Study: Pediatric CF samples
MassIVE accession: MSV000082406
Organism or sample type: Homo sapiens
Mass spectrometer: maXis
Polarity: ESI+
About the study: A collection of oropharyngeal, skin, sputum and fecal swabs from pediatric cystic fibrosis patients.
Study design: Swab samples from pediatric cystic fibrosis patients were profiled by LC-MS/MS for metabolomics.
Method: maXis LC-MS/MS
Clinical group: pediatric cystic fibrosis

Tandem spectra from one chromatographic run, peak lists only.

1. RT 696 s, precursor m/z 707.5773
707.5753 (999);
705.5364 (59);
704.4928 (32);
692.6463 (22);
669.0287 (14);
410.3568 (19);
401.2290 (15);
397.3785 (17);
368.1551 (16);
367.1420 (34);
366.1382 (247);
365.1349 (894);
361.2433 (18);
343.2251 (21);
337.0989 (17);
312.2989 (34);
311.2939 (151);
310.2806 (80);
309.2809 (47);
283.2591 (17);
268.8904 (23);
251.1571 (15);
243.0947 (23);
237.1639 (22);
233.1798 (17);
227.1994 (92);
213.1615 (25);
207.1329 (22);
197.1495 (15);
183.0989 (16);
175.1458 (15);
163.0745 (17);
151.1077 (22);
121.0977 (33);
119.0863 (17);
89.0616 (16)

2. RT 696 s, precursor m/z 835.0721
835.0673 (491);
833.0944 (334);
832.9370 (64);
832.6730 (177);
832.5916 (379);
831.6697 (59);
831.6155 (109);
733.5245 (54);
601.4650 (50);
557.4223 (195);
514.3928 (206);
513.3901 (257);
413.3701 (57);
407.2672 (50);
385.2654 (55);
380.1821 (55);
369.2561 (50);
363.2360 (63);
337.1068 (68);
327.2006 (79);
309.2797 (57);
308.2664 (149);
307.2630 (999);
293.1369 (128);
265.1493 (52);
249.1111 (104);
235.1663 (59);
221.1262 (66);
200.1668 (65);
159.1184 (58);
158.1027 (53);
157.0836 (81);
149.0947 (90);
148.1192 (53);
137.0945 (55);
109.1030 (48)

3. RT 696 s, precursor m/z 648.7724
648.7725 (285);
621.4219 (103);
564.3733 (34);
563.3735 (117);
525.8381 (31);
506.3339 (48);
505.3326 (97);
503.3076 (36);
496.3263 (76);
487.3216 (56);
467.8092 (36);
467.3117 (56);
448.2902 (63);
447.2907 (171);
438.7839 (35);
438.2926 (45);
409.2629 (56);
408.7566 (29);
389.2512 (91);
387.2379 (47);
380.2422 (60);
371.2399 (51);
351.2243 (29);
338.1066 (171);
337.1035 (999);
331.2107 (59);
313.1958 (60);
291.2127 (31);
255.1558 (32);
233.1720 (56);
215.1437 (65);
186.1230 (82);
175.1336 (108);
157.1225 (73);
117.0916 (97);
115.0760 (34)

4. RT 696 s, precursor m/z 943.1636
943.1670 (999);
941.1848 (354);
940.7544 (127);
940.6755 (307);
939.7009 (186);
938.6708 (160);
935.6523 (131);
853.5897 (174);
795.5548 (116);
569.2784 (122);
533.3303 (140);
531.9033 (138);
407.3052 (127);
391.3010 (115);
389.2898 (119);
367.2704 (135);
360.2519 (175);
359.2399 (117);
359.2071 (177);
351.7529 (123);
349.2615 (146);
345.2267 (118);
319.7509 (152);
319.2103 (140);
294.9377 (163);
291.2214 (383);
273.2025 (133);
233.1745 (762);
203.1278 (168);
197.1128 (163);
192.1585 (134);
186.1236 (145);
175.1344 (212);
157.1169 (411);
143.1087 (130);
117.0928 (251)

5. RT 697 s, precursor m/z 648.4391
648.4398 (343);
645.4654 (39);
622.4250 (65);
621.4155 (145);
603.4075 (40);
564.3789 (76);
563.3748 (79);
506.3369 (59);
505.3323 (179);
496.8314 (33);
467.8041 (50);
467.3095 (34);
448.2953 (56);
447.2922 (227);
438.7929 (52);
438.2829 (68);
409.7685 (42);
409.2640 (99);
389.2476 (150);
387.2354 (37);
371.2379 (42);
351.2236 (42);
338.1046 (140);
337.1034 (999);
331.2115 (68);
313.1965 (59);
291.2144 (36);
273.1836 (78);
244.1629 (49);
233.1745 (99);
197.1122 (42);
186.1237 (120);
175.1337 (143);
117.0912 (131);
115.0735 (35)

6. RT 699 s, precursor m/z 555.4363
555.4311 (544);
553.4197 (59);
539.2775 (59);
538.5141 (62);
367.1447 (78);
315.2925 (83);
300.2902 (120);
285.0123 (61);
282.2766 (166);
279.2715 (55);
273.1420 (204);
271.1872 (63);
267.0112 (103);
263.2333 (94);
261.1076 (62);
245.2222 (57);
244.1383 (269);
243.1356 (999);
235.1734 (64);
226.2522 (62);
218.9234 (71);
191.1774 (56);
181.1219 (55);
155.1415 (126);
149.1330 (67);
147.1188 (146);
140.1116 (65);
139.1128 (90);
127.0765 (57);
111.0811 (72);
107.9691 (75);
107.0500 (75);
95.0854 (83)

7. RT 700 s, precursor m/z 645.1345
643.4866 (170);
622.4224 (281);
621.4173 (627);
564.3792 (243);
563.3765 (577);
506.3388 (239);
505.3326 (903);
503.3195 (184);
496.3249 (166);
467.3036 (248);
448.2901 (227);
447.2923 (999);
445.2789 (142);
438.2885 (417);
429.2820 (121);
409.2667 (240);
390.2529 (241);
389.2498 (568);
380.2439 (236);
371.2418 (134);
349.2588 (145);
342.2175 (153);
331.2076 (236);
313.1975 (199);
291.2175 (248);
273.1859 (189);
244.1652 (238);
233.1738 (737);
215.1486 (223);
186.1226 (700);
175.1324 (967);
157.1217 (288);
137.1064 (139);
117.0902 (639);
115.0759 (298);
108.0859 (272)

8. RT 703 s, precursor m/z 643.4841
641.5433 (229);
622.4171 (326);
621.4165 (740);
564.3736 (197);
563.3763 (418);
506.3386 (219);
505.3328 (687);
503.3162 (167);
496.3270 (191);
487.3173 (152);
448.2974 (176);
447.2926 (999);
438.2824 (186);
429.2790 (180);
425.3099 (141);
409.2661 (150);
389.2497 (762);
380.2452 (232);
351.2264 (158);
331.2074 (224);
302.2061 (168);
291.2141 (293);
244.1635 (184);
234.1779 (218);
233.1736 (822);
215.1435 (418);
186.1226 (410);
175.1324 (724);
157.1212 (407);
137.1049 (180);
117.0911 (830);
115.0760 (380);
108.0834 (157);
101.0954 (162);
99.0813 (205);
87.0449 (150)

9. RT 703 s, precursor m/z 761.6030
761.6029 (999);
759.5820 (120);
758.5645 (78);
757.6749 (37);
692.5698 (47);
617.4307 (41);
482.3690 (91);
481.3790 (118);
481.2373 (37);
479.3193 (46);
475.3015 (46);
473.2876 (50);
445.2314 (137);
437.2014 (36);
363.2139 (48);
351.2270 (55);
325.2703 (67);
310.2777 (37);
309.2766 (99);
287.2715 (41);
283.2637 (71);
280.2328 (40);
266.1355 (38);
259.2055 (44);
229.1308 (43);
227.1959 (36);
221.1313 (50);
205.1532 (36);
193.1974 (37);
184.0739 (356);
166.1323 (38);
159.1177 (72);
152.1125 (37);
131.0824 (62);
109.0664 (42);
96.0495 (43)

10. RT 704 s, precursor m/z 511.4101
511.4089 (422);
509.3919 (37);
374.1685 (40);
365.1364 (108);
339.3034 (36);
284.2620 (33);
235.9678 (50);
228.1419 (242);
227.1402 (999);
145.0972 (37);
121.0985 (61)

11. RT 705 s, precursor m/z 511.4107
511.4102 (650);
367.1484 (47);
357.2340 (38);
307.2561 (44);
287.1842 (33);
283.2741 (41);
282.2812 (41);
274.2812 (30);
254.2629 (47);
241.1581 (42);
231.1397 (35);
228.1398 (254);
227.2768 (31);
227.1406 (999);
195.9712 (37);
146.1065 (45);
145.0950 (54);
133.0959 (33);
121.1031 (132);
89.0588 (46)

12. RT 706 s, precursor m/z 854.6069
854.6113 (228);
852.6879 (56);
852.5735 (47);
851.7087 (58);
851.6219 (60);
851.5803 (48);
780.5610 (40);
714.5160 (39);
631.4047 (39);
557.4252 (87);
538.4369 (43);
513.3917 (223);
512.4158 (200);
511.4680 (41);
511.4079 (430);
508.4137 (45);
500.3889 (42);
447.3035 (55);
427.3254 (40);
366.1351 (465);
365.1351 (999);
362.9291 (52);
360.2624 (40);
352.2543 (40);
337.1038 (93);
335.3097 (44);
308.2583 (43);
307.2614 (174);
294.1408 (42);
291.2172 (69);
215.1002 (44);
175.1320 (136);
159.1333 (38);
157.1200 (78);
149.0988 (64);
117.0910 (37)

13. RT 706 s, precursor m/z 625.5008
625.4988 (999);
623.5185 (154);
622.8299 (63);
622.5397 (177);
486.3879 (69);
471.3716 (58);
451.3753 (58);
400.3824 (59);
368.2360 (66);
365.1936 (58);
347.2239 (90);
343.2255 (60);
342.2118 (52);
341.2024 (92);
330.2194 (55);
327.2099 (55);
325.2036 (123);
324.3283 (52);
317.1748 (214);
313.2654 (101);
310.0587 (60);
295.1809 (136);
279.1919 (109);
269.2468 (73);
261.1765 (81);
259.1685 (71);
243.1771 (51);
217.1557 (52);
197.1565 (65);
197.1322 (51);
196.1015 (71);
195.1001 (111);
169.1198 (72);
166.0967 (55);
125.1023 (51);
111.1175 (51)

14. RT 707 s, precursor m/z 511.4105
511.4134 (472);
509.4525 (34);
494.4924 (45);
468.3922 (58);
465.4136 (36);
410.3716 (42);
366.1368 (57);
283.2660 (123);
269.1653 (39);
256.2674 (64);
245.1559 (65);
245.1340 (75);
231.1640 (44);
230.9001 (42);
228.1424 (315);
227.1403 (999);
213.9812 (35);
200.9508 (55);
148.1180 (35);
145.1028 (64);
131.0889 (37);
123.0815 (42);
119.0809 (37);
97.0918 (48);
91.0534 (42)

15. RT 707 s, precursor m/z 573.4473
573.4542 (316);
571.4984 (57);
571.4294 (37);
478.5384 (36);
443.3544 (80);
434.4237 (32);
377.2885 (37);
365.1400 (53);
339.1098 (32);
338.1069 (47);
337.1033 (283);
301.2082 (35);
292.2026 (45);
291.1908 (381);
287.1613 (34);
286.1541 (31);
285.1804 (60);
283.2585 (162);
269.8687 (30);
263.1598 (71);
261.1457 (135);
259.1261 (107);
255.2258 (59);
251.1242 (37);
248.2370 (32);
235.1319 (32);
233.1131 (325);
228.2058 (97);
227.2002 (999);
213.0069 (32);
195.1240 (31);
194.1091 (37);
147.1179 (40);
139.0334 (56);
133.0847 (45);
123.0771 (35)

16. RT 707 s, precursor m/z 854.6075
854.6021 (353);
852.6999 (121);
851.6593 (83);
850.7375 (52);
850.6663 (58);
833.5933 (56);
606.9581 (51);
558.4277 (98);
557.4115 (71);
543.4085 (67);
532.3405 (56);
514.4030 (158);
512.4175 (87);
511.4081 (247);
496.3076 (52);
441.8205 (53);
385.2453 (60);
366.1377 (141);
365.1357 (999);
339.1776 (52);
337.1043 (60);
329.2515 (57);
309.2274 (67);
308.2625 (57);
307.2615 (268);
293.1354 (81);
291.2210 (55);
267.1798 (50);
233.1734 (120);
214.1395 (75);
195.1520 (64);
188.1007 (55);
176.1385 (75);
175.1318 (149);
99.0451 (77);
93.0710 (55)

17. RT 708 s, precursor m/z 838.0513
838.0576 (747);
836.0773 (314);
835.5776 (999);
835.0722 (542);
834.5958 (67);
705.6105 (74);
704.6045 (105);
678.4357 (84);
648.4283 (74);
559.4221 (97);
557.4153 (123);
515.4067 (124);
514.3937 (81);
513.3952 (303);
513.3153 (68);
465.3350 (74);
457.3658 (68);
436.8083 (67);
433.3490 (92);
429.2816 (86);
388.3062 (68);
388.2610 (75);
363.2340 (102);
345.1960 (72);
308.2679 (72);
307.2629 (637);
293.1356 (184);
255.2045 (69);
250.1216 (102);
249.1104 (152);
189.1064 (71);
179.1832 (68);
173.1162 (81);
152.0789 (69);
149.0956 (147);
99.0424 (83)

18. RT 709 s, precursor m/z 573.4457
573.4471 (413);
571.4476 (43);
536.3500 (37);
503.4491 (35);
485.3626 (30);
443.3511 (39);
381.0907 (32);
366.1422 (51);
365.2401 (28);
365.1343 (97);
338.1157 (51);
337.1021 (71);
311.2981 (29);
311.2462 (60);
309.2012 (30);
305.2041 (28);
292.1956 (58);
291.1927 (305);
284.2809 (50);
283.2599 (185);
270.2465 (31);
269.2383 (43);
264.1649 (35);
262.1378 (28);
261.1466 (99);
261.1129 (52);
255.0556 (32);
233.1175 (162);
228.1989 (52);
227.1985 (999);
195.1214 (42);
190.1673 (29);
169.1203 (58);
155.1430 (27);
133.0943 (27);
48.9739 (28)

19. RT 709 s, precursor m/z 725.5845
725.5852 (999);
723.5699 (498);
723.5114 (91);
723.4369 (64);
722.5973 (135);
722.5037 (70);
669.5289 (69);
587.7604 (79);
469.2942 (76);
417.2207 (93);
416.3564 (85);
365.1320 (67);
317.2388 (70);
311.1879 (72);
289.1031 (73);
284.2688 (110);
283.2620 (456);
255.2283 (108);
252.2674 (71);
243.2268 (73);
226.9460 (115);
216.9199 (86);
207.1417 (64);
201.0941 (73);
191.1158 (70);
177.1098 (131);
163.1451 (64);
161.0958 (68);
145.1016 (123);
133.0860 (74);
132.0573 (76);
131.0842 (67);
121.0633 (71);
115.0735 (70);
105.0683 (88);
99.0491 (73)

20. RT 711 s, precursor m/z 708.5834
708.5813 (588);
706.6094 (47);
690.6360 (57);
670.4450 (30);
658.3456 (23);
639.5040 (23);
587.3384 (23);
562.8645 (23);
467.3022 (30);
453.3283 (23);
453.2878 (27);
428.2145 (43);
427.2139 (93);
397.2631 (32);
383.2458 (26);
367.1418 (27);
366.2067 (27);
366.1372 (194);
365.1341 (999);
359.2179 (32);
356.9642 (27);
337.1049 (41);
312.2982 (68);
311.2902 (52);
310.2813 (30);
285.1945 (23);
261.2191 (23);
206.1010 (27);
199.1481 (25);
193.9885 (23);
167.1089 (47);
167.0640 (28);
166.1289 (25);
157.1219 (25);
96.0923 (28);
81.0675 (26)

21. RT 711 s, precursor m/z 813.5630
811.6078 (312);
811.0979 (300);
810.6833 (141);
810.6485 (172);
810.5906 (101);
809.6470 (137);
672.3968 (93);
668.9140 (143);
604.4655 (101);
588.3320 (98);
581.3848 (108);
557.4146 (412);
515.4000 (94);
514.3931 (133);
513.3898 (580);
511.4091 (97);
471.3411 (100);
421.6985 (97);
395.3183 (131);
365.1320 (100);
362.9170 (101);
338.1035 (95);
325.2180 (110);
319.2178 (93);
309.2725 (91);
308.2616 (202);
307.2603 (999);
284.1827 (117);
283.2589 (97);
281.2353 (154);
249.1156 (125);
216.9331 (101);
165.0886 (154);
144.0746 (100);
119.1557 (94);
103.1208 (91)

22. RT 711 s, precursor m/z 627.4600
627.4523 (119);
625.5732 (140);
625.5085 (544);
624.4925 (81);
565.4813 (90);
514.3956 (62);
513.3912 (216);
513.3185 (86);
485.3980 (67);
485.3418 (62);
472.3851 (238);
471.3783 (999);
458.3092 (98);
343.2275 (182);
337.0997 (161);
319.2257 (64);
319.1824 (75);
317.1730 (182);
309.2799 (60);
299.1665 (67);
297.1960 (74);
297.1408 (74);
289.1774 (58);
283.2681 (153);
235.1968 (84);
201.0893 (105);
195.0970 (101);
179.1072 (113);
176.1578 (62);
167.1110 (58);
155.1375 (67);
125.0998 (62);
123.1169 (111);
123.0796 (61);
95.0871 (78);
93.0711 (64)

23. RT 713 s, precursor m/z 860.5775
858.6946 (76);
858.6385 (70);
857.6717 (92);
857.6264 (112);
853.5890 (98);
814.5669 (78);
794.5991 (182);
793.5931 (420);
792.5921 (999);
737.5192 (88);
681.6063 (63);
679.4670 (128);
662.6067 (94);
662.4516 (65);
602.4151 (65);
583.3885 (145);
557.4219 (112);
545.8794 (65);
496.8250 (68);
496.3282 (95);
467.3061 (91);
409.2599 (126);
359.2557 (64);
351.2784 (73);
308.2601 (112);
307.2608 (263);
293.1398 (134);
234.1767 (72);
233.1727 (105);
175.1319 (85);
158.9592 (87);
157.1256 (113);
118.1246 (68);
118.0963 (69);
117.0916 (140);
95.0831 (65)

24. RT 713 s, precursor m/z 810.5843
810.5756 (642);
808.6553 (191);
807.5977 (170);
676.5765 (117);
671.4059 (155);
610.4033 (101);
602.8857 (100);
571.3647 (114);
558.4125 (94);
557.4081 (231);
523.3453 (100);
514.3965 (187);
513.3954 (462);
507.3460 (101);
495.2993 (94);
493.6583 (101);
482.5579 (100);
474.2924 (159);
409.2548 (116);
407.7859 (109);
404.7911 (114);
374.2638 (94);
363.2368 (100);
360.7631 (112);
341.3031 (99);
309.2806 (106);
308.2674 (209);
308.2365 (123);
307.2622 (999);
249.1115 (119);
215.1805 (100);
175.1316 (94);
165.0884 (96);
135.1036 (94);
121.1051 (121);
100.1127 (94)

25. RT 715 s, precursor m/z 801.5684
801.5795 (360);
799.6256 (249);
799.5726 (191);
798.6239 (302);
797.5833 (228);
795.5372 (591);
737.4965 (531);
680.4501 (198);
583.3838 (231);
563.3810 (264);
525.3531 (217);
505.3373 (720);
496.3314 (219);
467.3054 (227);
447.2988 (294);
438.2813 (185);
409.2664 (172);
406.7803 (174);
389.2600 (335);
380.2459 (211);
337.1066 (191);
309.2808 (230);
302.2045 (172);
291.2262 (318);
273.1880 (576);
247.8256 (311);
244.1638 (289);
234.1762 (243);
233.1744 (999);
215.1630 (221);
186.1255 (375);
175.1315 (545);
166.1245 (361);
157.1235 (421);
117.0903 (847);
99.0816 (348)

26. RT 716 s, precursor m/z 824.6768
824.6791 (421);
822.6886 (101);
821.6517 (125);
820.6116 (70);
803.2203 (151);
766.5749 (82);
691.0053 (82);
640.3896 (71);
626.4498 (92);
605.4772 (72);
565.4258 (90);
554.8889 (83);
554.3639 (120);
539.3451 (73);
429.3741 (91);
399.2655 (84);
388.2148 (76);
387.2977 (70);
385.3488 (101);
365.2595 (73);
365.1250 (91);
339.3317 (72);
275.1597 (72);
256.2348 (71);
255.2324 (999);
233.1726 (72);
227.1256 (72);
221.1360 (69);
207.1324 (78);
175.1043 (81);
161.1364 (92);
146.9792 (96);
123.0750 (78);
115.0409 (79);
109.1007 (112);
101.0506 (84)

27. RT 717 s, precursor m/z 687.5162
687.5173 (699);
685.5455 (323);
685.5032 (269);
685.4611 (92);
684.5432 (182);
679.4552 (121);
666.6441 (92);
649.6240 (87);
619.4716 (127);
506.3340 (112);
503.4114 (91);
501.3902 (83);
447.2939 (94);
413.3635 (75);
404.2429 (251);
403.2484 (999);
402.2331 (101);
401.2652 (110);
401.2291 (168);
388.2406 (78);
385.2346 (73);
381.3582 (76);
377.2648 (75);
377.2208 (90);
371.2506 (102);
345.0919 (101);
315.2971 (74);
309.1990 (84);
277.2439 (75);
261.1172 (98);
237.1202 (72);
219.0963 (75);
203.1502 (106);
137.0981 (72);
117.0761 (85);
111.1153 (78)

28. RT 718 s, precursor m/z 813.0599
813.0626 (520);
811.0822 (340);
810.6411 (231);
810.5805 (272);
809.6365 (178);
809.5688 (66);
730.6768 (77);
668.9358 (89);
558.4326 (75);
557.4200 (204);
557.3760 (86);
546.3459 (74);
527.3896 (85);
515.3945 (72);
514.3940 (192);
513.3907 (552);
440.3501 (86);
436.2858 (69);
427.7487 (65);
407.2700 (71);
385.2528 (120);
363.2459 (189);
361.8689 (66);
319.7186 (77);
319.2156 (65);
309.2845 (93);
308.2687 (208);
307.2632 (999);
293.1331 (143);
289.2555 (77);
249.1060 (69);
175.0676 (65);
149.0958 (149);
139.1488 (64);
133.0825 (82);
127.1140 (82)

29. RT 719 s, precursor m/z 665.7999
663.5513 (999);
641.4281 (27);
621.4113 (79);
619.4203 (30);
563.3817 (61);
561.3600 (49);
545.3604 (41);
505.3347 (71);
503.3272 (26);
467.3092 (71);
466.2955 (34);
447.2915 (133);
445.2776 (39);
438.2980 (40);
409.2633 (56);
389.2531 (82);
387.2370 (35);
380.2563 (52);
365.1368 (104);
342.2218 (28);
325.1959 (64);
292.2199 (25);
291.2127 (40);
273.2012 (25);
267.1602 (25);
248.1584 (29);
233.1749 (98);
206.1365 (27);
197.1148 (28);
175.1339 (70);
157.1211 (52);
117.0915 (96);
115.0749 (62);
99.0809 (27)

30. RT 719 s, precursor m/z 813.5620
813.5638 (782);
811.6415 (186);
811.5818 (340);
811.0793 (360);
810.6583 (84);
810.5834 (122);
809.6705 (71);
671.4078 (68);
571.3770 (60);
559.4197 (66);
557.4340 (132);
557.3168 (79);
527.3868 (62);
524.8717 (60);
515.4083 (62);
514.3983 (429);
513.3904 (397);
494.3466 (60);
367.1901 (76);
365.1375 (144);
363.7556 (92);
363.2479 (69);
341.2214 (65);
309.2710 (71);
308.2652 (230);
307.2627 (999);
293.1425 (221);
249.1136 (181);
209.1516 (86);
206.1346 (59);
185.0789 (66);
166.0942 (71);
163.0757 (60);
157.1217 (61);
133.1059 (66);
99.0482 (62)
